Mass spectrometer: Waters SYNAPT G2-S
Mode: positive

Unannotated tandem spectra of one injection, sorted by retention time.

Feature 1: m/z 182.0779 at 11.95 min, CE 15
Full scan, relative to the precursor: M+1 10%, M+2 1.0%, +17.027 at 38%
{54.082 [13], 60.043 [46], 66.051 [11], 78.987 [14], 95.048 [26], 98.058 [41], 98.063 [12], 106.064 [100], 139.948 [29], 149.022 [16], 154.084 [94], 163.036 [17], 172.795 [45], 177.920 [23]}

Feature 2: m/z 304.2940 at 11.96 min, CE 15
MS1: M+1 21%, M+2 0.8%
{91.052 [44], 146.097 [2], 148.950 [4], 155.058 [2], 163.079 [2], 185.084 [2], 188.042 [3], 212.232 [79], 213.086 [2], 213.238 [21], 217.084 [2], 227.100 [2], 291.241 [3], 304.294 [100]}

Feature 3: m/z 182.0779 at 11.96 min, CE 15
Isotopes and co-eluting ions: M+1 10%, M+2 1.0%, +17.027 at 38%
{98.059 [72], 98.972 [63], 106.063 [42], 109.101 [86], 113.003 [100], 123.090 [100], 123.922 [63], 154.082 [72], 165.068 [95]}

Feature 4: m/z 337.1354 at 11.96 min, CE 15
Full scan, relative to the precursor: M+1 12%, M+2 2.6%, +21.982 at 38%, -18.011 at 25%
{69.070 [5], 91.056 [4], 98.059 [6], 137.058 [6], 154.084 [100], 155.088 [17], 182.076 [6], 182.080 [28], 183.082 [7], 198.916 [5], 214.048 [5], 217.056 [4], 260.052 [5], 307.129 [4]}

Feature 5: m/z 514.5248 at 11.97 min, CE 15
{91.100 [12], 188.826 [16], 195.042 [10], 209.114 [10], 240.265 [28], 254.096 [14], 255.110 [9], 322.270 [9], 377.969 [10], 400.676 [12], 402.805 [13], 422.466 [100], 469.859 [17], 514.522 [53]}

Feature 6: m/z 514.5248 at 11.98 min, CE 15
{79.056 [12], 195.245 [13], 198.023 [10], 240.258 [24], 240.265 [22], 241.265 [20], 287.128 [10], 366.797 [14], 422.460 [18], 422.468 [45], 436.115 [10], 484.149 [15], 496.394 [10], 514.526 [100]}

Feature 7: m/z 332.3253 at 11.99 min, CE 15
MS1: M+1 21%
{58.064 [1], 82.963 [1], 91.053 [22], 92.057 [3], 92.066 [1], 110.104 [1], 156.086 [1], 159.177 [1], 166.124 [1], 209.198 [1], 240.264 [50], 241.268 [10], 286.894 [1], 332.325 [100]}

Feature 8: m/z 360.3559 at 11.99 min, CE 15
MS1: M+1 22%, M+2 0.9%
{91.053 [35], 135.081 [4], 146.025 [4], 161.055 [3], 180.102 [3], 182.093 [7], 223.104 [5], 263.110 [3], 268.294 [47], 269.298 [6], 282.075 [3], 283.245 [4], 293.178 [4], 360.355 [100]}

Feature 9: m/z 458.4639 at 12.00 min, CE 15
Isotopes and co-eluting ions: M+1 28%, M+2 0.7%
{158.095 [12], 206.045 [11], 212.229 [17], 213.236 [12], 234.076 [12], 279.137 [9], 302.056 [14], 349.143 [10], 366.402 [65], 367.404 [46], 367.417 [12], 378.098 [16], 380.075 [11], 458.464 [100]}

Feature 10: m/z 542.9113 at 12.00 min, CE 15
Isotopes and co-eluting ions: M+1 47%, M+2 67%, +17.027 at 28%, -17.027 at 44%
{218.823 [67], 253.899 [54], 279.307 [51], 300.906 [50], 319.122 [89], 367.078 [72], 384.113 [56], 407.858 [48], 428.835 [100], 438.678 [47], 473.185 [55], 492.084 [73], 500.139 [57], 527.894 [63]}

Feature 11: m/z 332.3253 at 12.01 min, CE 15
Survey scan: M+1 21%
{67.084 [1], 91.053 [21], 92.055 [1], 104.047 [1], 119.083 [1], 182.078 [1], 240.109 [1], 240.264 [50], 240.822 [1], 241.268 [8], 264.829 [1], 305.194 [4], 317.115 [1], 332.326 [100]}

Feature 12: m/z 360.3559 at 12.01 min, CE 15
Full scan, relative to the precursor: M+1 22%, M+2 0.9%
{84.043 [4], 91.053 [24], 117.069 [4], 151.072 [4], 161.058 [3], 163.070 [3], 163.078 [4], 180.101 [5], 198.913 [4], 199.040 [3], 268.294 [54], 269.298 [13], 326.105 [4], 360.356 [100]}

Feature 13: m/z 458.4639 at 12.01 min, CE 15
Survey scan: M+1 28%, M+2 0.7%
{57.069 [12], 190.123 [11], 192.083 [13], 212.233 [21], 261.121 [18], 262.102 [12], 278.131 [18], 279.123 [12], 366.405 [14], 367.403 [19], 433.134 [12], 433.839 [11], 458.460 [100], 458.470 [28]}

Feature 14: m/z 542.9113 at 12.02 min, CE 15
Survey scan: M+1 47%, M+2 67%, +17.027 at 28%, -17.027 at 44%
{87.045 [100], 127.054 [46], 142.188 [73], 169.965 [49], 213.160 [58], 245.072 [85], 327.088 [49], 382.390 [85], 393.174 [59], 409.147 [48], 500.678 [83], 525.222 [54], 526.421 [63], 529.884 [53]}

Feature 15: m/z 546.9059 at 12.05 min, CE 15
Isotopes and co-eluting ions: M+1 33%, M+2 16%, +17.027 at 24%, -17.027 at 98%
{132.087 [55], 219.897 [45], 231.073 [60], 232.138 [68], 243.194 [76], 275.290 [55], 388.458 [47], 433.132 [67], 435.892 [63], 443.861 [100], 448.836 [48], 456.845 [53], 480.507 [68], 496.239 [45]}

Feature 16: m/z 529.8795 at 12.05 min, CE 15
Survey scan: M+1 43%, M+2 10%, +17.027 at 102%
{138.056 [54], 182.118 [75], 199.105 [98], 213.989 [55], 228.009 [59], 251.076 [62], 258.892 [69], 260.123 [62], 328.146 [77], 333.139 [87], 421.501 [54], 426.809 [63], 451.382 [100], 480.684 [91]}

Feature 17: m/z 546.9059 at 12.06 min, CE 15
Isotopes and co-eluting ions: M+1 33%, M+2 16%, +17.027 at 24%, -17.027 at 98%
{148.074 [62], 182.090 [43], 260.053 [45], 340.152 [44], 345.146 [55], 361.130 [68], 374.156 [55], 407.672 [51], 452.186 [45], 465.171 [51], 468.520 [43], 480.198 [100], 480.669 [81], 498.173 [60]}

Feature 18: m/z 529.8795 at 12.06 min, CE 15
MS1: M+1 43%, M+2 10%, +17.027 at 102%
{129.945 [62], 159.143 [44], 260.123 [53], 279.896 [53], 294.124 [100], 305.139 [46], 321.129 [70], 343.124 [56], 355.131 [87], 360.154 [67], 392.122 [41], 471.174 [94], 476.670 [66], 514.212 [47]}

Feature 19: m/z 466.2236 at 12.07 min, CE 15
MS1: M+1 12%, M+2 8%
{72.040 [69], 135.077 [73], 180.102 [98], 182.079 [66], 191.088 [50], 209.070 [49], 230.261 [100], 254.010 [55], 254.261 [50], 287.118 [55], 309.744 [50], 357.113 [50], 417.162 [53], 451.184 [65]}

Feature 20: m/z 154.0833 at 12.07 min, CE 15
{98.102 [100], 100.981 [26], 119.062 [35], 152.061 [33]}

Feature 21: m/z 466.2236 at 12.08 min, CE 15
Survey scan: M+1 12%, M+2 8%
{126.847 [88], 153.050 [91], 167.081 [56], 177.110 [69], 180.099 [60], 201.084 [52], 314.066 [60], 315.098 [99], 324.041 [81], 373.131 [66], 389.829 [100], 409.143 [66], 413.971 [64], 449.342 [76]}

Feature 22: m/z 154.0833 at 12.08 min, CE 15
{126.087 [100]}

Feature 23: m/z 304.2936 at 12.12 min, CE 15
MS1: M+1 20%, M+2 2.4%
{91.052 [27], 92.060 [3], 138.949 [3], 139.889 [4], 147.076 [2], 184.779 [2], 204.815 [4], 212.234 [50], 213.237 [17], 237.056 [3], 242.063 [5], 281.129 [2], 282.110 [3], 304.295 [100]}

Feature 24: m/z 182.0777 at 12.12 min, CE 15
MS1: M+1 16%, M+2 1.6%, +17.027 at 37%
{55.015 [29], 83.083 [11], 83.086 [43], 86.081 [23], 99.041 [72], 106.063 [48], 109.036 [36], 137.104 [29], 154.088 [71], 161.999 [100], 165.102 [26], 166.036 [24]}

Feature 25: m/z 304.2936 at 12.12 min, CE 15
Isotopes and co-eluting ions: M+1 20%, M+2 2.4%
{91.053 [34], 92.056 [3], 132.990 [3], 167.064 [3], 200.901 [2], 212.235 [69], 213.239 [20], 220.163 [3], 231.916 [5], 248.998 [4], 262.103 [2], 268.334 [5], 288.227 [3], 304.294 [100]}

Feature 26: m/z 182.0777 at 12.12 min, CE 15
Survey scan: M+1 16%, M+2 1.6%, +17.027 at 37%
{77.035 [51], 98.975 [31], 106.061 [38], 109.037 [100], 111.055 [57], 113.107 [41], 115.056 [34], 121.006 [26], 121.059 [46], 150.036 [78], 154.080 [84]}

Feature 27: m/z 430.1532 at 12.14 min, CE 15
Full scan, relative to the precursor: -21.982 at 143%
{69.952 [24], 91.054 [21], 166.798 [22], 187.073 [28], 204.099 [61], 218.084 [28], 232.088 [35], 232.096 [34], 249.115 [22], 249.122 [37], 260.084 [21], 277.113 [20], 295.122 [22], 430.155 [100]}

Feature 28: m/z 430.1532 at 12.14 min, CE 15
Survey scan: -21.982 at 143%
{121.051 [14], 122.060 [16], 131.084 [15], 150.052 [26], 204.099 [46], 232.092 [53], 247.039 [14], 277.115 [34], 292.122 [15], 293.109 [33], 313.140 [14], 339.650 [20], 350.080 [17], 430.148 [100]}

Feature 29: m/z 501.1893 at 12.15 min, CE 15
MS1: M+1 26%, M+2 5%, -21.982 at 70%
{51.934 [10], 176.071 [10], 249.157 [10], 268.339 [15], 288.130 [10], 293.121 [19], 339.149 [10], 351.148 [11], 363.155 [15], 364.140 [10], 421.146 [11], 430.529 [10], 496.705 [10], 501.186 [100]}

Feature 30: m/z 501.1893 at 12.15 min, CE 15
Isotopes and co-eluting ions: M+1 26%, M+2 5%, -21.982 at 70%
{235.099 [18], 235.183 [18], 252.940 [19], 257.104 [22], 272.139 [18], 340.014 [16], 341.140 [18], 441.309 [19], 459.234 [17], 478.207 [17], 484.187 [26], 489.797 [24], 501.184 [100], 501.194 [74]}

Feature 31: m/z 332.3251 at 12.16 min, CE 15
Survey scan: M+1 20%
{58.065 [1], 91.053 [28], 92.055 [2], 92.058 [1], 95.975 [1], 155.082 [1], 166.047 [1], 188.892 [1], 240.264 [56], 241.267 [8], 246.055 [1], 300.127 [1], 319.979 [1], 332.325 [100]}

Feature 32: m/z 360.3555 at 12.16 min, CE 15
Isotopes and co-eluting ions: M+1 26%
{78.983 [6], 91.053 [20], 132.081 [3], 134.094 [3], 150.093 [5], 163.075 [3], 198.125 [3], 200.108 [2], 224.092 [2], 234.083 [3], 268.295 [35], 269.298 [4], 270.125 [3], 360.354 [100]}

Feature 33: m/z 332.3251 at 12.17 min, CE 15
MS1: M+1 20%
{65.038 [1], 91.053 [22], 92.055 [4], 129.992 [1], 130.174 [1], 163.071 [1], 212.234 [1], 240.264 [50], 241.268 [7], 242.070 [1], 242.268 [1], 268.051 [1], 332.325 [100]}

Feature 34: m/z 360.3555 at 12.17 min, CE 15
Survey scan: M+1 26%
{78.983 [4], 91.054 [8], 97.027 [2], 153.088 [2], 232.759 [2], 242.278 [4], 242.922 [3], 268.174 [2], 268.295 [53], 269.296 [8], 270.299 [5], 319.210 [2], 342.112 [3], 360.356 [100]}

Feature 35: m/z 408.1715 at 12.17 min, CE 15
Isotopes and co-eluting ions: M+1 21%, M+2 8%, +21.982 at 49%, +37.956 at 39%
{93.070 [20], 135.078 [22], 136.080 [13], 152.103 [17], 180.099 [78], 181.102 [17], 186.018 [14], 207.109 [14], 208.095 [100], 209.096 [20], 253.115 [30], 254.099 [16], 254.120 [18], 310.101 [17]}

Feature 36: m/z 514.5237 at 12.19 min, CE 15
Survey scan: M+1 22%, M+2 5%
{174.056 [10], 186.882 [9], 238.229 [10], 240.261 [9], 307.801 [9], 323.183 [10], 377.650 [10], 394.182 [9], 422.463 [38], 433.655 [9], 441.803 [10], 463.686 [13], 501.404 [12], 514.525 [100]}

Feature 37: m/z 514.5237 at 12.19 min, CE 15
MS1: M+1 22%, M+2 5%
{200.921 [7], 240.263 [17], 344.656 [14], 369.918 [7], 372.143 [9], 383.356 [7], 417.659 [8], 422.463 [52], 423.472 [9], 430.682 [9], 443.673 [10], 468.310 [12], 483.706 [8], 514.523 [100]}

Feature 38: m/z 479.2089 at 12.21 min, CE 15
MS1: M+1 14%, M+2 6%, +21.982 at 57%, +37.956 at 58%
{161.111 [23], 183.908 [21], 189.088 [28], 196.091 [25], 216.100 [100], 216.234 [39], 234.108 [35], 261.120 [37], 268.239 [25], 279.129 [99], 307.125 [61], 308.126 [26], 372.139 [25], 418.146 [30]}

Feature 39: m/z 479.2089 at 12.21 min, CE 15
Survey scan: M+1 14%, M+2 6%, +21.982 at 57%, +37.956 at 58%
{93.068 [23], 121.063 [42], 189.085 [41], 202.048 [27], 216.096 [23], 217.087 [48], 234.108 [36], 262.096 [27], 262.104 [43], 279.126 [89], 290.094 [39], 307.120 [100], 308.129 [28], 429.663 [29]}

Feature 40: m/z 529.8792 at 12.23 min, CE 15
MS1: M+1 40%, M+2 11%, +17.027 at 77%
{183.079 [60], 207.819 [62], 259.139 [66], 270.135 [60], 295.209 [100], 367.657 [71], 371.108 [73], 378.152 [96], 381.848 [63], 432.949 [60], 468.834 [84], 470.173 [59], 471.950 [71], 500.443 [67]}

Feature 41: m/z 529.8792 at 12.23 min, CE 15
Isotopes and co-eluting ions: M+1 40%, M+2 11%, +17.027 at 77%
{126.091 [70], 186.126 [88], 223.112 [94], 240.097 [86], 251.125 [98], 302.161 [94], 331.126 [90], 359.167 [77], 370.072 [70], 411.117 [86], 413.721 [70], 461.125 [69], 513.703 [100], 515.194 [77]}

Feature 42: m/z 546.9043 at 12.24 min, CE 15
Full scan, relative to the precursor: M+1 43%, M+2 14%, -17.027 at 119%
{144.859 [72], 165.875 [40], 265.743 [44], 285.327 [40], 288.116 [58], 293.698 [46], 320.081 [40], 428.174 [39], 446.333 [40], 457.455 [50], 466.175 [81], 484.669 [38], 485.685 [77], 488.696 [100]}

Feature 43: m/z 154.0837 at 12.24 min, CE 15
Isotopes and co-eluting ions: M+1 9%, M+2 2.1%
{58.085 [73], 115.949 [51], 147.842 [40], 154.082 [100]}

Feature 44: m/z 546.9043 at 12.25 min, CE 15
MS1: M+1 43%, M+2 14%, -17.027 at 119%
{100.073 [70], 121.063 [68], 215.103 [76], 305.146 [79], 315.131 [61], 348.146 [53], 361.133 [100], 375.656 [58], 378.162 [54], 421.664 [90], 426.184 [75], 454.148 [88], 465.146 [57], 514.725 [75]}

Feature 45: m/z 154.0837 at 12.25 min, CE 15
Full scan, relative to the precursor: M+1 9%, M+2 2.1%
{74.032 [30], 81.040 [25], 94.984 [73], 110.057 [32], 117.077 [100], 138.949 [85]}

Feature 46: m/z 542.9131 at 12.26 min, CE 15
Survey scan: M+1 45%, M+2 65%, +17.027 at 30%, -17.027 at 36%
{52.055 [65], 67.926 [67], 240.265 [72], 242.923 [67], 296.086 [54], 349.135 [55], 364.146 [56], 378.934 [55], 388.657 [71], 402.062 [57], 415.698 [70], 494.343 [78], 529.884 [76], 538.832 [100]}

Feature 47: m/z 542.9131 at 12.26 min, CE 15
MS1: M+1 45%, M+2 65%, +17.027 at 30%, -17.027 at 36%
{178.075 [37], 206.995 [50], 219.160 [47], 258.893 [39], 329.112 [41], 332.142 [53], 392.398 [82], 395.168 [50], 434.966 [77], 457.172 [50], 475.180 [43], 476.168 [44], 480.832 [100], 500.195 [43]}

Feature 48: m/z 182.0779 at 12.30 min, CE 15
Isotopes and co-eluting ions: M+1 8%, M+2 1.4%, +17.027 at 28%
{83.082 [18], 106.063 [64], 122.000 [47], 150.026 [34], 154.085 [100], 160.051 [31], 167.083 [41]}

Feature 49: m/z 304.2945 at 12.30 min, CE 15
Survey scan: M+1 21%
{72.101 [2], 79.053 [1], 91.053 [32], 92.055 [6], 97.065 [2], 173.079 [1], 189.093 [2], 212.233 [54], 213.236 [7], 213.244 [2], 241.088 [3], 257.043 [2], 279.706 [3], 304.295 [100]}

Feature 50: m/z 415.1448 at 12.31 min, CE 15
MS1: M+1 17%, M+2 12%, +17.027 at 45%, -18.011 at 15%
{83.047 [58], 147.079 [73], 156.111 [69], 172.093 [59], 189.055 [81], 204.097 [89], 226.127 [58], 229.751 [58], 232.090 [65], 250.104 [100], 297.912 [63], 325.114 [65], 379.126 [57], 408.656 [67]}

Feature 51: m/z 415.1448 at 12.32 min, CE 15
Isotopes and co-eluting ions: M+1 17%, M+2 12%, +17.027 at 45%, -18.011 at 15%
{77.037 [49], 101.998 [42], 128.064 [55], 161.095 [69], 188.070 [45], 204.099 [100], 234.108 [59], 242.048 [79], 249.119 [79], 252.116 [82], 298.136 [52], 304.969 [55], 375.115 [43], 415.147 [52]}

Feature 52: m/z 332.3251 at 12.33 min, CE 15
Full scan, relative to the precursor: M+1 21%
{65.038 [2], 83.975 [1], 91.052 [20], 92.059 [2], 116.055 [1], 137.057 [1], 196.943 [1], 240.264 [47], 240.967 [1], 241.267 [7], 260.047 [1], 271.964 [1], 280.168 [1], 332.325 [100]}

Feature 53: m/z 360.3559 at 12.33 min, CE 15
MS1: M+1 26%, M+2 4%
{81.067 [3], 91.052 [10], 108.124 [4], 163.071 [3], 187.999 [3], 195.065 [3], 197.023 [3], 223.107 [5], 268.290 [15], 268.296 [41], 269.300 [10], 279.112 [3], 302.010 [3], 360.355 [100]}

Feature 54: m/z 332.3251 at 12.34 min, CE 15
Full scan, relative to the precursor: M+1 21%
{79.055 [1], 91.053 [20], 160.053 [1], 175.085 [1], 198.057 [1], 216.095 [1], 239.056 [2], 240.265 [45], 240.736 [1], 241.269 [10], 242.267 [2], 274.946 [1], 305.250 [1], 332.326 [100]}

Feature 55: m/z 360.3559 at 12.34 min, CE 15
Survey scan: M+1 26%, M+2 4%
{65.037 [2], 70.027 [2], 91.053 [17], 132.042 [2], 163.073 [2], 178.084 [2], 194.115 [3], 197.815 [2], 208.017 [2], 268.295 [44], 269.295 [4], 327.965 [2], 331.169 [4], 360.356 [100]}

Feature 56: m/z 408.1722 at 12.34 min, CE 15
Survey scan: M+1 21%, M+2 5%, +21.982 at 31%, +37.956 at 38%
{91.052 [15], 93.068 [14], 121.062 [11], 127.018 [12], 135.078 [54], 163.072 [17], 173.056 [13], 180.099 [100], 208.092 [60], 225.117 [11], 252.178 [12], 253.113 [67], 254.120 [14], 356.108 [21]}

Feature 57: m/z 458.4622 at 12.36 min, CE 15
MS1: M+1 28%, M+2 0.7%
{73.939 [29], 84.919 [18], 91.053 [18], 172.882 [29], 182.056 [17], 189.088 [19], 212.234 [47], 308.104 [20], 357.664 [19], 366.401 [53], 412.840 [18], 450.130 [25], 458.458 [30], 458.469 [100]}

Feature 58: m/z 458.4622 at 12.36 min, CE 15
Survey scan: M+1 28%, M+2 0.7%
{210.053 [18], 212.230 [30], 212.237 [18], 236.068 [15], 259.125 [20], 279.133 [38], 290.080 [17], 305.099 [18], 366.402 [91], 367.401 [33], 417.654 [26], 427.960 [22], 431.513 [17], 458.461 [100]}

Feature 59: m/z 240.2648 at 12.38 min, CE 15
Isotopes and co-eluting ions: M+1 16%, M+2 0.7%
{68.909 [26], 69.067 [21], 91.053 [26], 98.082 [11], 109.076 [24], 138.951 [27], 143.057 [27], 149.093 [15], 165.063 [20], 168.995 [13], 181.103 [40], 193.015 [47], 207.008 [13], 240.264 [100]}

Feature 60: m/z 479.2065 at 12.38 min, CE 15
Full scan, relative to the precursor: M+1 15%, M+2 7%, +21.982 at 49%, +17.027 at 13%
{106.073 [24], 121.065 [29], 173.057 [29], 188.103 [38], 189.087 [68], 206.116 [46], 217.083 [100], 234.106 [44], 251.134 [47], 279.122 [26], 279.127 [67], 302.143 [28], 307.122 [79], 394.115 [24]}

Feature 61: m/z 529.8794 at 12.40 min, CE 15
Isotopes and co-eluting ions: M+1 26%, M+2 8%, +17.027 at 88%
{181.173 [99], 256.097 [61], 280.785 [61], 283.715 [86], 296.040 [62], 315.291 [67], 379.331 [73], 442.162 [72], 457.208 [100], 459.414 [81], 473.176 [65], 474.841 [61], 486.464 [59], 493.066 [82]}

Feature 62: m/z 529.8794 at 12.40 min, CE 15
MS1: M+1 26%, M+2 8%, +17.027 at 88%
{147.115 [54], 194.081 [58], 204.066 [61], 244.122 [82], 323.931 [67], 367.100 [52], 398.152 [78], 398.671 [64], 409.816 [81], 416.095 [55], 416.170 [53], 439.147 [81], 453.691 [100], 463.861 [56]}

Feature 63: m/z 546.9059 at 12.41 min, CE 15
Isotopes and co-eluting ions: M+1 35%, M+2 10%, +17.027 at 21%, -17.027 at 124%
{206.042 [44], 281.830 [49], 305.143 [76], 333.137 [82], 343.123 [62], 378.157 [100], 385.024 [87], 441.534 [52], 451.174 [57], 459.243 [49], 478.420 [62], 498.213 [43], 515.211 [43], 517.208 [44]}

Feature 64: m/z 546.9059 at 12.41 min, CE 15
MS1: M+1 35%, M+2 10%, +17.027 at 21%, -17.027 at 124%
{173.072 [49], 260.126 [100], 288.120 [45], 325.137 [46], 378.159 [75], 399.973 [89], 400.124 [75], 429.178 [49], 430.089 [49], 439.107 [51], 443.661 [57], 480.181 [44], 491.173 [51], 502.202 [49]}

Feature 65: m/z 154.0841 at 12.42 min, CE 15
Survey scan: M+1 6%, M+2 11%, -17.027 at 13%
{74.436 [31], 80.234 [33], 80.582 [41], 85.067 [41], 94.518 [63], 94.539 [100], 104.615 [33], 117.756 [53], 120.254 [29], 135.014 [47]}

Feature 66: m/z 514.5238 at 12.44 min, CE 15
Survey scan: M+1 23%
{103.882 [13], 175.070 [12], 215.096 [15], 226.252 [27], 240.264 [54], 254.085 [13], 315.734 [18], 404.657 [21], 405.662 [20], 415.679 [12], 418.989 [13], 422.463 [43], 439.845 [12], 514.524 [100]}

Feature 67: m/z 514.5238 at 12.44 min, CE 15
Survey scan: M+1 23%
{206.945 [16], 240.260 [36], 263.137 [13], 287.131 [11], 330.113 [11], 410.689 [13], 418.502 [14], 422.455 [10], 422.466 [25], 438.181 [16], 444.812 [11], 458.127 [10], 505.001 [17], 514.522 [100]}

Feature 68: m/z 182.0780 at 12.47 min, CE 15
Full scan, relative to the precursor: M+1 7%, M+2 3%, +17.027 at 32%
{62.013 [92], 110.087 [100], 139.074 [71], 155.976 [79], 165.061 [83]}

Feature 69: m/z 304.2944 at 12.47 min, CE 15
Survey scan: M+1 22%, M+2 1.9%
{58.063 [2], 65.038 [3], 78.985 [3], 91.052 [45], 124.038 [3], 157.084 [2], 189.087 [2], 212.234 [75], 213.231 [3], 213.236 [9], 225.928 [2], 243.936 [2], 263.245 [2], 304.294 [100]}

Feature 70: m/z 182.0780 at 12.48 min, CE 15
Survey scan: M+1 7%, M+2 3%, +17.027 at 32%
{67.053 [28], 84.042 [20], 96.080 [27], 98.059 [94], 98.985 [21], 106.063 [100], 108.081 [27], 123.073 [21], 123.089 [31], 143.081 [50], 150.035 [49], 154.083 [18], 165.033 [23]}

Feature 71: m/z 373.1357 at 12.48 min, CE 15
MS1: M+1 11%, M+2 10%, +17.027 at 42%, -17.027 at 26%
{91.053 [100], 124.035 [49], 131.080 [33], 134.101 [82], 138.092 [33], 143.083 [31], 164.104 [38], 234.225 [32], 236.089 [35], 245.079 [55], 252.964 [46], 331.096 [53], 341.088 [36], 346.286 [54]}

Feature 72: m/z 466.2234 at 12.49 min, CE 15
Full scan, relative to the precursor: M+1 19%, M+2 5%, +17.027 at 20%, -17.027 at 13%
{133.829 [61], 152.069 [89], 159.799 [63], 261.106 [63], 266.101 [77], 341.065 [63], 342.891 [64], 343.655 [100], 376.704 [69], 377.998 [63], 382.115 [61], 383.655 [90], 425.961 [65], 433.149 [62]}

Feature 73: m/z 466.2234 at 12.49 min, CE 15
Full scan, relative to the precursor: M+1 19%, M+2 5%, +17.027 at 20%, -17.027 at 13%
{94.064 [100], 136.051 [57], 150.087 [57], 174.087 [68], 191.107 [61], 212.092 [54], 230.172 [53], 263.155 [58], 361.156 [46], 367.154 [54], 396.692 [82], 407.950 [75], 440.067 [73], 447.759 [70]}

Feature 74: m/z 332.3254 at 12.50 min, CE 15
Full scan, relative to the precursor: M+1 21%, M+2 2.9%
{54.949 [1], 55.935 [1], 75.000 [1], 91.053 [18], 92.057 [1], 98.949 [1], 197.059 [1], 216.799 [1], 240.265 [46], 241.268 [9], 242.272 [1], 252.061 [1], 271.220 [1], 332.324 [100]}

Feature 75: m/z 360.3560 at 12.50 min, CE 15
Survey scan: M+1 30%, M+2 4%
{91.053 [16], 92.057 [3], 93.070 [2], 114.932 [3], 117.072 [2], 135.077 [5], 205.095 [2], 268.294 [31], 269.301 [10], 275.692 [3], 327.118 [4], 328.965 [3], 342.006 [3], 360.357 [100]}

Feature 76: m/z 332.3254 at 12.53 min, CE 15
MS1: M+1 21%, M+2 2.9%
{91.053 [28], 92.058 [3], 139.074 [1], 166.030 [1], 205.997 [1], 221.059 [1], 232.116 [1], 240.264 [52], 241.268 [10], 253.123 [1], 264.955 [1], 282.073 [1], 306.231 [1], 332.326 [100]}

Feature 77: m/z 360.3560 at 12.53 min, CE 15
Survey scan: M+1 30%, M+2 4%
{91.051 [6], 91.055 [7], 93.059 [2], 96.081 [3], 150.089 [3], 180.098 [3], 225.117 [3], 240.120 [3], 241.899 [3], 253.231 [3], 268.295 [63], 269.299 [3], 306.703 [3], 360.355 [100]}

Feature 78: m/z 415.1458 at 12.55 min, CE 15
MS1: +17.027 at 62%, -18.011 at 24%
{72.941 [59], 133.063 [100], 147.079 [54], 176.070 [66], 176.103 [80], 194.877 [56], 204.102 [51], 232.091 [62], 242.941 [74], 278.099 [65], 294.143 [55], 296.906 [61], 303.363 [51], 371.998 [57]}

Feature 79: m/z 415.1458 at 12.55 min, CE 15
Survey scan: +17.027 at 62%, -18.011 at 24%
{123.063 [40], 154.156 [43], 172.078 [39], 204.094 [36], 204.100 [42], 232.095 [33], 257.008 [51], 277.106 [47], 292.061 [37], 295.118 [45], 296.126 [34], 296.906 [100], 307.129 [45], 313.089 [40]}

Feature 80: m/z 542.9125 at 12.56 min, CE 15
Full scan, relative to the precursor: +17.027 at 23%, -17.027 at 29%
{117.944 [50], 151.917 [100], 183.889 [45], 201.088 [60], 319.112 [93], 344.140 [70], 367.287 [45], 383.193 [56], 387.048 [64], 405.837 [55], 463.159 [59], 494.321 [50], 497.433 [62], 502.193 [64]}

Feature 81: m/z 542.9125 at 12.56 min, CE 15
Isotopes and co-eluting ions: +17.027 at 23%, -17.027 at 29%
{105.066 [64], 224.932 [48], 288.868 [40], 293.143 [64], 345.126 [44], 355.949 [42], 360.355 [42], 399.822 [100], 438.171 [42], 472.679 [54], 478.671 [58], 510.711 [44], 518.220 [66], 529.882 [83]}

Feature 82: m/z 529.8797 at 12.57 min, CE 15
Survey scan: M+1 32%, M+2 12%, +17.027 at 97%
{167.077 [72], 199.146 [69], 215.105 [94], 232.030 [69], 313.130 [67], 342.139 [88], 348.263 [94], 422.171 [83], 440.844 [79], 456.188 [71], 473.195 [67], 478.212 [100], 480.674 [82], 503.669 [64]}

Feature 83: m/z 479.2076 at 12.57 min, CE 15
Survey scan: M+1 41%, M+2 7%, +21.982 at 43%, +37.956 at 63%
{189.089 [98], 191.102 [57], 234.102 [42], 234.108 [54], 235.114 [45], 244.094 [44], 251.134 [100], 262.104 [42], 279.127 [60], 307.123 [56], 385.099 [44], 391.815 [52], 393.845 [56], 422.152 [46]}

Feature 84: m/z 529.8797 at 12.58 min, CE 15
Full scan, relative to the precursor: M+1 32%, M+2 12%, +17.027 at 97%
{174.077 [54], 231.761 [52], 276.120 [54], 287.141 [47], 361.131 [49], 366.139 [47], 425.838 [100], 435.169 [52], 456.668 [98], 460.161 [47], 460.173 [52], 461.145 [87], 474.196 [87], 478.160 [52]}

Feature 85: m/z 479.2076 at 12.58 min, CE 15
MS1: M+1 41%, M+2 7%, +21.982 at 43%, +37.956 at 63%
{103.055 [24], 131.083 [28], 161.092 [34], 189.087 [50], 216.096 [29], 217.083 [100], 234.107 [41], 242.924 [24], 279.130 [71], 307.126 [39], 346.147 [32], 394.968 [38], 405.168 [24], 431.167 [25]}

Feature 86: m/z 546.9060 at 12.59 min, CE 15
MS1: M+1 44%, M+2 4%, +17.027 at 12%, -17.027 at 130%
{52.009 [52], 168.082 [43], 171.799 [41], 242.116 [100], 301.801 [67], 314.241 [51], 333.138 [80], 333.975 [45], 337.159 [51], 361.133 [51], 378.158 [68], 488.686 [60], 498.179 [50], 505.682 [45]}

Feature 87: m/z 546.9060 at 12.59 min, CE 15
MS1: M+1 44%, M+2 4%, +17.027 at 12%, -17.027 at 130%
{180.059 [61], 212.885 [79], 244.129 [87], 260.119 [100], 316.707 [83], 327.682 [75], 332.154 [72], 412.160 [60], 429.178 [85], 451.164 [92], 467.677 [75], 470.859 [62], 490.178 [72], 530.886 [79]}

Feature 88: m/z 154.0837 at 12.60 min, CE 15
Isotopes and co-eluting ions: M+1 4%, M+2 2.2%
{83.034 [60], 91.087 [67], 98.056 [39], 107.896 [26], 110.067 [44], 115.076 [25], 123.084 [100], 129.849 [96], 140.118 [40], 154.083 [26]}

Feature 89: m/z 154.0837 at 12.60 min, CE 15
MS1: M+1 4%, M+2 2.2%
{80.624 [100], 106.321 [31], 108.796 [19], 148.998 [26], 151.580 [64]}

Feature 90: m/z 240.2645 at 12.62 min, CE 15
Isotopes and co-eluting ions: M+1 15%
{81.069 [79], 108.087 [63], 109.060 [41], 109.075 [44], 138.948 [100], 146.098 [43], 163.073 [54], 163.942 [93], 166.123 [27], 190.809 [40], 197.049 [27], 205.132 [38], 226.108 [42], 240.266 [95]}

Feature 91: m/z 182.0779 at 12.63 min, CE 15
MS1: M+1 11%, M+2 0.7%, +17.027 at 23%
{98.057 [75], 98.973 [24], 106.065 [58], 125.057 [26], 154.084 [100], 168.046 [63]}
